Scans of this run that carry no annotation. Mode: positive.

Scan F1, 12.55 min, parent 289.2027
#	m/z	intensity
1	159.116	999
2	161.129	138
3	243.171	128
4	215.180	115
5	119.087	115
6	173.129	115
7	105.070	103
8	133.101	100
9	160.123	94
10	115.077	87
11	185.132	61
12	107.083	58
13	91.054	54
14	177.156	53
15	83.085	52
16	95.089	52
17	143.083	52
18	145.108	51
19	109.102	48
20	71.043	48
21	171.115	47
22	81.067	46
23	147.114	46
24	82.081	42
25	133.159	40
26	163.110	40

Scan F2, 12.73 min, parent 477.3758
#	m/z	intensity
1	203.179	999
2	95.085	288
3	147.117	240
4	109.102	211
5	153.127	179
6	81.070	157
7	204.185	151
8	107.085	142
9	161.132	138
10	133.100	108
11	93.070	102
12	119.084	102
13	123.118	93
14	105.070	84
15	135.118	83
16	139.113	68
17	121.102	59

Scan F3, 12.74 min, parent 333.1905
#	m/z	intensity
1	97.064	999
2	177.090	902
3	213.128	686
4	191.106	545
5	219.139	465
6	231.140	424
7	151.076	304
8	171.078	258
9	69.069	230
10	178.092	209
11	159.080	186
12	214.127	183
13	125.100	166
14	127.111	145
15	205.122	133
16	131.090	127
17	189.094	127
18	217.120	123
19	229.111	118
20	173.098	111
21	232.136	109
22	115.080	107
23	190.091	98
24	243.138	96
25	201.093	92
26	203.110	92
27	85.067	89
28	98.069	84
29	107.086	77
30	137.057	76
31	133.098	72
32	241.114	72
33	101.063	71
34	152.076	71
35	165.085	68
36	192.105	62

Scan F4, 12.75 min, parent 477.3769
#	m/z	intensity
1	203.179	999
2	95.086	287
3	147.118	270
4	107.086	240
5	109.101	240
6	153.128	187
7	204.183	148
8	133.101	121
9	161.133	119
10	93.071	108
11	119.085	107
12	81.069	105
13	105.070	90
14	139.111	80
15	123.117	80
16	135.116	80
17	121.102	68
18	221.192	56
19	175.148	47

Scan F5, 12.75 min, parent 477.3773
#	m/z	intensity
1	203.179	999
2	109.101	276
3	95.086	271
4	147.116	271
5	107.085	248
6	153.128	198
7	204.183	141
8	133.101	128
9	161.133	126
10	119.085	125
11	93.070	101
12	81.070	92
13	121.101	85
14	135.117	85
15	139.111	78
16	105.070	74
17	123.118	72
18	221.190	58
19	175.148	46

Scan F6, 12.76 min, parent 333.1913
#	m/z	intensity
1	177.090	999
2	97.067	916
3	231.136	882
4	213.127	641
5	219.136	568
6	191.106	536
7	189.091	263
8	151.077	261
9	171.080	229
10	115.073	216
11	69.069	215
12	173.098	203
13	229.121	203
14	159.083	198
15	137.062	192
16	125.094	189
17	217.122	165
18	178.095	159
19	214.129	143
20	232.145	137
21	243.134	115
22	107.086	106
23	163.074	90
24	127.118	87
25	175.076	87
26	201.127	86
27	152.081	84
28	115.096	81
29	257.152	73
30	71.048	71
31	315.186	69
32	220.151	66
33	201.089	65
34	69.035	63
35	201.158	63
36	172.075	62

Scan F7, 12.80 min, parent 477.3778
#	m/z	intensity
1	203.179	999
2	95.086	286
3	147.117	247
4	109.101	243
5	107.086	221
6	153.127	183
7	204.183	148
8	161.132	123
9	133.101	115
10	81.069	105
11	93.070	102
12	119.085	94
13	123.117	77
14	135.116	76
15	121.101	73
16	105.069	72
17	139.111	69
18	175.149	53
19	221.190	40

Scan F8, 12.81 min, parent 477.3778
#	m/z	intensity
1	203.179	999
2	95.086	277
3	147.116	257
4	109.101	255
5	107.085	216
6	153.127	198
7	204.183	149
8	161.132	119
9	133.101	112
10	81.070	100
11	119.085	93
12	93.070	91
13	121.101	83
14	135.117	83
15	105.070	81
16	123.117	75
17	139.111	68
18	175.148	51
19	221.189	47

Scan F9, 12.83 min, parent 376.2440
#	m/z	intensity
1	302.185	999
2	293.194	712
3	292.201	691
4	209.129	432
5	303.191	191
6	275.175	161
7	294.195	155
8	358.266	143
9	210.114	98
10	343.206	95
11	218.130	90
12	208.142	83
13	359.263	80
14	274.198	67
15	191.117	62
16	304.246	56
17	228.106	54
18	125.076	53
19	210.152	52
20	87.072	51
21	257.191	47
22	219.125	45
23	264.202	45

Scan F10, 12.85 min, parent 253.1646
#	m/z	intensity
1	149.132	999
2	93.071	405
3	147.117	326
4	107.085	318
5	133.101	278
6	105.070	271
7	189.164	246
8	121.100	226
9	150.136	221
10	95.086	175
11	119.087	149
12	94.078	118
13	135.117	93
14	151.112	87
15	151.071	85
16	137.133	83
17	81.069	79
18	45.041	68
19	69.063	62
20	190.164	61
21	148.117	59
22	80.054	58
23	177.125	56
24	109.103	54
25	235.169	53
26	97.119	50
27	91.055	49
28	207.173	49
29	165.083	45
30	175.150	45
31	176.155	44

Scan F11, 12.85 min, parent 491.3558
#	m/z	intensity
1	207.174	999
2	203.180	783
3	147.117	340
4	253.180	268
5	189.162	263
6	107.085	238
7	95.086	235
8	208.175	221
9	135.118	219
10	109.100	211
11	235.164	183
12	93.069	156
13	81.070	143
14	204.180	141
15	191.188	138
16	149.135	134
17	153.128	133
18	119.084	112
19	133.100	109
20	123.115	106
21	105.068	97
22	175.150	87
23	161.130	79
24	121.102	68
25	96.089	54
26	151.107	53
27	190.171	53
28	254.180	53
29	108.087	46
30	139.111	45
31	209.183	43

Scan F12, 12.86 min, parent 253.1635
#	m/z	intensity
1	149.133	999
2	93.070	450
3	189.163	369
4	147.116	319
5	107.083	305
6	105.070	264
7	150.137	142
8	133.102	134
9	121.100	119
10	81.069	116
11	95.083	110
12	137.136	78
13	119.080	71
14	159.118	71
15	69.069	67
16	235.174	54
17	145.099	48
18	122.099	45
19	109.105	44
20	151.111	40

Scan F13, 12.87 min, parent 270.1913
#	m/z	intensity
1	149.133	999
2	189.163	800
3	147.118	398
4	235.165	264
5	150.136	192
6	133.100	181
7	105.069	172
8	207.173	164
9	107.085	158
10	190.166	136
11	93.073	132
12	121.099	129
13	236.172	128
14	151.112	127
15	137.131	114
16	135.115	104
17	159.117	100
18	217.156	94
19	119.082	92
20	148.118	61
21	81.067	57
22	106.069	54
23	175.150	50

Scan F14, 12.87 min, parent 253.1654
#	m/z	intensity
1	149.133	999
2	189.164	500
3	93.069	396
4	107.086	371
5	147.116	352
6	105.068	218
7	121.100	209
8	133.103	195
9	95.084	158
10	119.083	135
11	150.138	87
12	81.070	84
13	137.132	81
14	190.167	80
15	91.051	77
16	69.070	76
17	109.099	65
18	159.119	65
19	160.118	63
20	235.170	61
21	135.117	49
22	151.109	46
23	106.075	45
24	207.172	45
25	175.142	44

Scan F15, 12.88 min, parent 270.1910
#	m/z	intensity
1	149.132	999
2	189.164	768
3	147.117	344
4	133.101	246
5	235.165	244
6	93.070	234
7	105.069	193
8	207.173	179
9	190.167	154
10	137.132	125
11	150.136	108
12	81.069	107
13	107.087	104
14	119.087	98
15	121.102	93
16	151.111	88
17	217.156	79
18	175.149	70
19	191.180	63
20	135.114	61
21	236.173	61
22	159.117	57
23	95.089	49
24	177.129	48
25	91.051	44
26	148.115	42
27	69.071	41

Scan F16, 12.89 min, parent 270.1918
#	m/z	intensity
1	149.132	999
2	189.165	755
3	147.117	375
4	93.071	194
5	235.172	170
6	133.101	164
7	95.085	122
8	207.175	122
9	190.168	109
10	107.086	104
11	105.071	101
12	150.133	98
13	121.100	95
14	137.132	76
15	217.155	75
16	151.115	70
17	159.116	57
18	148.116	56
19	109.101	56
20	135.118	46
21	236.167	42
22	175.156	40
23	191.176	40

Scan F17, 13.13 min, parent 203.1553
#	m/z	intensity
1	105.069	999
2	95.085	931
3	107.085	645
4	109.101	639
5	81.069	624
6	93.070	508
7	119.085	495
8	67.054	417
9	147.117	411
10	91.054	358
11	79.055	280
12	133.102	280
13	121.103	248
14	96.088	105
15	69.069	100
16	123.115	90
17	135.117	88
18	161.129	87
19	106.073	81
20	145.099	79
21	94.071	75
22	120.090	70
23	175.150	63
24	110.104	60
25	65.038	56
26	77.039	53
27	117.070	50
28	148.121	50
29	131.088	40

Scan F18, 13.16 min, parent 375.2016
#	m/z	intensity
1	293.184	999
2	302.184	768
3	292.214	346
4	201.128	334
5	315.203	323
6	203.215	254
7	358.268	242
8	209.123	230
9	202.117	188
10	275.182	188
11	359.234	188

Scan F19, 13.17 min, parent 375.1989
#	m/z	intensity
1	95.049	999
2	83.049	654
3	293.188	624
4	302.179	512
5	201.127	467
6	135.082	401
7	292.204	390
8	213.120	365
9	129.055	360
10	215.107	320
11	297.176	320
12	315.193	299
13	316.195	289
14	119.082	284
15	175.149	264
16	242.197	259
17	175.071	254
18	95.102	249
19	357.263	249

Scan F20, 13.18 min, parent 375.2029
#	m/z	intensity
1	95.049	999
2	83.049	618
3	201.130	531
4	302.185	372
5	315.197	354
6	293.194	292
7	67.053	269
8	133.099	200
9	191.143	198
10	292.194	190
11	316.199	166
12	233.157	158
13	209.157	149
14	177.127	142
15	159.118	140
16	218.123	133
17	81.074	126
18	123.119	124
19	219.137	119
20	107.048	113
21	160.113	106
22	202.155	103
23	204.138	99
24	241.195	97
25	129.081	94
26	177.089	94
27	269.184	90
28	278.239	87

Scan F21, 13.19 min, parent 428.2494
#	m/z	intensity
1	95.049	999
2	297.173	886
3	201.128	796
4	375.217	766
5	191.144	652
6	219.138	647
7	113.095	608
8	315.196	538
9	237.146	500
10	175.148	400
11	333.204	370
12	269.192	309
13	133.100	237
14	119.085	232
15	202.130	215
16	95.084	213
17	231.142	195
18	298.175	181
19	192.142	174
20	357.205	174
21	270.190	159
22	238.162	155
23	151.075	141
24	287.204	140
25	245.149	133
26	177.129	121
27	255.166	121
28	213.131	120
29	251.163	120
30	83.048	119
31	281.179	113
32	121.064	112
33	316.203	112
34	203.151	110
35	279.162	103
36	67.052	101

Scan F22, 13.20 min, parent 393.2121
#	m/z	intensity
1	376.263	999
2	191.142	433
3	219.137	322
4	95.048	311
5	297.170	301
6	201.128	260
7	133.101	233
8	119.085	206
9	377.266	191
10	67.052	116
11	241.205	106
12	175.153	91
13	123.115	77
14	173.133	69
15	255.157	67
16	233.158	64
17	315.195	62
18	209.165	57
19	147.081	57
20	141.050	56
21	121.106	55
22	377.320	54
23	251.203	52
24	83.046	50
25	135.120	50
26	237.146	50
27	193.153	43
28	287.190	42
29	192.158	41
30	298.180	41
31	251.167	41

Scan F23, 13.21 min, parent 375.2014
#	m/z	intensity
1	95.048	999
2	201.127	583
3	83.049	558
4	67.054	398
5	315.196	281
6	191.145	204
7	133.098	172
8	297.189	156
9	173.134	152
10	95.084	146
11	113.096	129
12	192.154	125
13	316.198	114
14	269.189	100
15	302.185	100
16	279.179	97
17	229.122	82
18	175.134	80
19	119.084	80
20	159.112	78
21	177.126	78
22	202.134	69
23	109.098	69
24	293.184	68
25	292.196	67
26	287.204	62
27	219.150	61
28	285.184	59
29	203.143	59
30	220.164	59
31	231.143	58
32	225.124	57
33	187.105	57
34	209.118	55
35	149.128	55
36	199.106	50

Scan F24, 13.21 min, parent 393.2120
#	m/z	intensity
1	376.256	999
2	219.136	550
3	175.146	505
4	191.143	503
5	297.171	490
6	377.260	478
7	133.100	459
8	95.050	426
9	201.127	414
10	255.159	203
11	83.050	179
12	113.096	174
13	192.144	159
14	67.055	158
15	119.084	156
16	251.167	129
17	95.084	121
18	298.174	119
19	315.198	118
20	213.132	116
21	193.160	108
22	237.148	105
23	163.116	101
24	209.153	95
25	233.156	81
26	220.140	79
27	316.195	76
28	202.134	71
29	333.207	69
30	96.052	67
31	173.134	65
32	123.117	64
33	176.150	64
34	147.116	62
35	105.069	60
36	141.056	59

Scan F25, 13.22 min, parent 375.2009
#	m/z	intensity
1	95.049	999
2	83.049	651
3	201.126	536
4	315.196	320
5	191.145	276
6	67.053	226
7	173.135	119
8	95.083	111
9	133.100	110
10	135.076	99
11	175.144	89
12	113.094	88
13	287.199	83
14	302.181	83
15	192.147	81
16	202.126	75
17	316.197	74
18	233.151	72
19	269.187	70
20	84.048	66
21	147.119	64
22	203.136	63
23	297.179	60
24	298.182	59
25	333.204	59
26	219.140	58
27	121.101	57
28	193.158	55
29	229.118	53
30	175.073	53
31	292.210	52
32	177.123	50
33	189.128	49
34	231.137	49
35	119.084	48
36	213.119	47

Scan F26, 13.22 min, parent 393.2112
#	m/z	intensity
1	376.259	999
2	191.142	905
3	219.137	696
4	201.128	665
5	297.169	526
6	95.049	500
7	133.101	415
8	175.148	365
9	377.262	227
10	202.132	219
11	255.160	186
12	173.131	161
13	315.194	155
14	119.089	153
15	251.168	137
16	192.149	129
17	209.153	120
18	203.143	117
19	298.176	113
20	83.051	108
21	220.141	108
22	113.096	107
23	256.165	94
24	237.149	87
25	95.084	86
26	231.133	86
27	123.075	83
28	193.157	82
29	175.205	73
30	67.054	64
31	159.113	62
32	245.148	62
33	113.062	61
34	241.207	61
35	111.045	58
36	185.134	54

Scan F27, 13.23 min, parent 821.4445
#	m/z	intensity
1	375.216	999
2	393.227	406
3	297.175	398
4	315.190	241
5	113.094	220
6	357.203	199
7	376.218	191
8	333.206	182
9	309.168	173
10	394.235	122
11	298.183	92
12	358.205	90
13	205.157	89
14	175.155	88
15	201.130	84
16	219.139	80
17	411.235	66
18	316.197	61
19	255.159	59
20	251.166	53
21	334.205	50
22	231.138	47
23	203.141	46
24	323.189	44
25	252.158	41

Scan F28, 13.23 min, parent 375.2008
#	m/z	intensity
1	95.049	999
2	83.048	868
3	201.127	607
4	315.194	391
5	191.144	206
6	67.055	174
7	297.182	146
8	121.100	116
9	113.098	111
10	175.149	108
11	173.130	96
12	95.085	88
13	316.194	83
14	202.131	81
15	333.208	78
16	133.102	77
17	229.118	73
18	269.186	72
19	241.115	68
20	192.158	68
21	187.115	67
22	302.202	67
23	193.157	63
24	65.039	62
25	205.160	62
26	159.083	62
27	119.090	60
28	173.096	59
29	159.117	59
30	177.117	58
31	161.133	56
32	293.185	54
33	175.072	53
34	292.234	53
35	97.097	53
36	135.078	53

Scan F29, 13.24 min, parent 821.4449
#	m/z	intensity
1	375.217	999
2	393.231	553
3	297.173	516
4	333.206	401
5	315.192	362
6	376.220	314
7	113.095	261
8	309.169	246
9	357.208	243
10	394.230	131
11	201.130	122
12	411.235	102
13	205.156	100
14	316.206	97
15	175.146	95
16	310.171	90
17	265.142	84
18	237.142	83
19	323.180	81
20	298.178	79
21	269.217	70
22	177.163	65
23	255.160	62
24	305.218	55
25	203.143	53
26	281.155	52
27	317.205	52
28	231.145	52
29	114.101	50
30	287.198	48
31	334.237	48
32	95.084	43
33	119.084	43
34	202.136	41
35	299.168	40

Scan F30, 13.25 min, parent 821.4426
#	m/z	intensity
1	375.214	999
2	393.225	534
3	297.174	474
4	309.167	264
5	315.189	257
6	333.202	238
7	394.239	219
8	376.215	211
9	357.202	193
10	113.097	188
11	358.202	93
12	237.147	92
13	205.159	84
14	255.165	79
15	298.172	77
16	411.238	77
17	175.155	75
18	201.135	71
19	305.216	70
20	323.190	68
21	334.212	60
22	269.188	48
23	203.144	46
24	251.167	45
25	231.138	44
26	281.210	44
27	377.212	44
28	530.476	44
29	109.060	42
30	310.173	42

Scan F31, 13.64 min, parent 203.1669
#	m/z	intensity
1	105.070	999
2	95.086	487
3	119.085	466
4	147.115	408
5	133.100	368
6	81.069	367
7	91.056	336
8	93.070	274
9	107.086	256
10	109.098	235
11	121.100	208
12	131.084	179
13	67.055	171
14	79.054	168
15	123.115	142
16	69.069	128
17	145.099	111
18	106.072	74
19	161.133	73
20	173.149	68
21	159.118	64
22	108.090	62
23	103.055	54
24	77.046	53
25	175.151	51
26	110.107	44
27	132.085	44

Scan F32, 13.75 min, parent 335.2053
#	m/z	intensity
1	177.089	999
2	191.107	879
3	213.130	690
4	219.136	503
5	151.078	320
6	231.137	310
7	99.081	291
8	171.079	272
9	189.091	272
10	214.133	195
11	137.062	163
12	205.120	158
13	119.084	157
14	220.142	146
15	121.100	134
16	203.122	133
17	225.129	124
18	215.108	116
19	149.099	114
20	159.083	113
21	161.133	112
22	201.125	112
23	145.101	110
24	299.206	106
25	137.137	95
26	159.119	90
27	192.111	89
28	190.095	85
29	81.070	84
30	127.114	84
31	175.107	83
32	109.102	81
33	243.135	81
34	289.208	79
35	206.212	76
36	71.052	75

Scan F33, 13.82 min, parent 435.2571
#	m/z	intensity
1	147.043	999
2	165.055	619
3	235.204	298
4	217.193	219
5	97.101	199
6	83.084	186
7	253.212	133
8	121.102	121
9	151.116	114
10	135.118	112
11	111.117	107
12	166.061	103
13	69.070	98
14	147.118	86
15	81.072	76
16	139.111	76
17	139.146	76
18	95.082	68
19	165.129	61
20	95.104	60
21	97.063	59
22	125.133	57
23	171.143	52
24	254.230	51
25	137.125	50
26	148.046	50
27	133.104	49
28	84.087	48
29	236.209	48

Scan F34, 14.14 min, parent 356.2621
#	m/z	intensity
1	303.231	999
2	133.102	359
3	95.086	267
4	304.233	231
5	275.238	124
6	285.219	95
7	303.314	94
8	207.165	93
9	153.130	88
10	257.220	80
11	147.121	79
12	91.052	76
13	171.114	72
14	215.140	70
15	229.152	70
16	154.149	67
17	173.124	60
18	175.145	60
19	107.096	59
20	169.134	59
21	159.119	58
22	189.120	57
23	209.152	57
24	108.094	56
25	121.099	56
26	207.139	55
27	189.158	53
28	195.135	53
29	305.225	51
30	185.135	50
31	230.181	49

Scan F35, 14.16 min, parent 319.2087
#	m/z	intensity
1	133.101	999
2	159.118	232
3	95.084	211
4	273.223	201
5	303.236	180
6	81.067	164
7	69.068	149
8	175.113	145
9	157.103	130
10	215.146	118
11	134.106	113
12	123.112	110
13	105.069	106
14	257.220	104
15	111.089	102
16	147.117	102
17	109.109	100
18	205.154	100
19	83.084	99
20	151.114	97
21	187.162	92
22	119.085	85
23	107.088	83
24	149.101	81
25	161.136	81
26	301.217	81
27	302.231	80
28	135.116	78
29	91.055	72
30	245.188	72
31	173.142	71
32	223.172	71
33	199.146	68
34	215.178	62
35	135.080	61
36	274.218	60

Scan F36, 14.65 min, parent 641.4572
#	m/z	intensity
1	303.234	999
2	321.243	305
3	304.240	285
4	133.101	106
5	322.240	103
6	291.224	73
7	323.240	48
8	350.208	44
9	285.219	42
10	289.249	42

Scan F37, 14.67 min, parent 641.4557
#	m/z	intensity
1	303.230	999
2	321.239	259
3	304.240	207
4	133.099	63
5	322.244	56
6	145.102	51
7	301.211	49
8	285.215	41

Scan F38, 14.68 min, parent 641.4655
#	m/z	intensity
1	303.232	999
2	321.244	218
3	304.233	159
4	133.098	133
5	322.252	110
6	289.277	84
7	285.252	66
8	156.122	61
9	319.219	61
10	291.233	58
11	306.274	55
12	275.251	47
13	277.172	47

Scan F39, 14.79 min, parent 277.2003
#	m/z	intensity
1	93.070	999
2	79.055	698
3	107.086	369
4	95.086	319
5	67.053	316
6	81.071	244
7	135.118	244
8	69.072	225
9	121.103	201
10	91.057	187
11	77.037	180
12	119.089	139
13	149.131	113
14	105.074	100
15	133.100	95
16	109.100	76
17	94.075	74
18	147.114	73
19	136.119	70
20	127.075	67
21	114.084	66
22	71.054	65
23	80.054	65
24	83.085	63
25	122.107	59
26	108.085	58
27	129.092	55
28	105.047	54
29	163.140	51

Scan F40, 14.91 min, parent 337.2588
#	m/z	intensity
1	81.068	999
2	121.100	692
3	95.086	680
4	109.100	588
5	163.149	498
6	93.072	334
7	105.070	316
8	107.085	288
9	135.115	280
10	287.245	280
11	119.084	278
12	149.134	276
13	161.130	219
14	177.163	185
15	83.087	181
16	123.119	180
17	147.114	159
18	277.255	154
19	133.103	147
20	269.220	142
21	301.212	139
22	131.085	131
23	159.115	131
24	69.071	127
25	79.058	120
26	157.098	112
27	193.159	111
28	122.102	109
29	99.082	107
30	67.049	103
31	175.148	101
32	217.156	100
33	94.071	99
34	288.265	88
35	173.132	84
36	187.147	81

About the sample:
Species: Eremophila rigida
MS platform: micrOTOF-Q II
Sample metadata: phylogenetic clade: h11; setting: eremean; material: leaf extract
Study: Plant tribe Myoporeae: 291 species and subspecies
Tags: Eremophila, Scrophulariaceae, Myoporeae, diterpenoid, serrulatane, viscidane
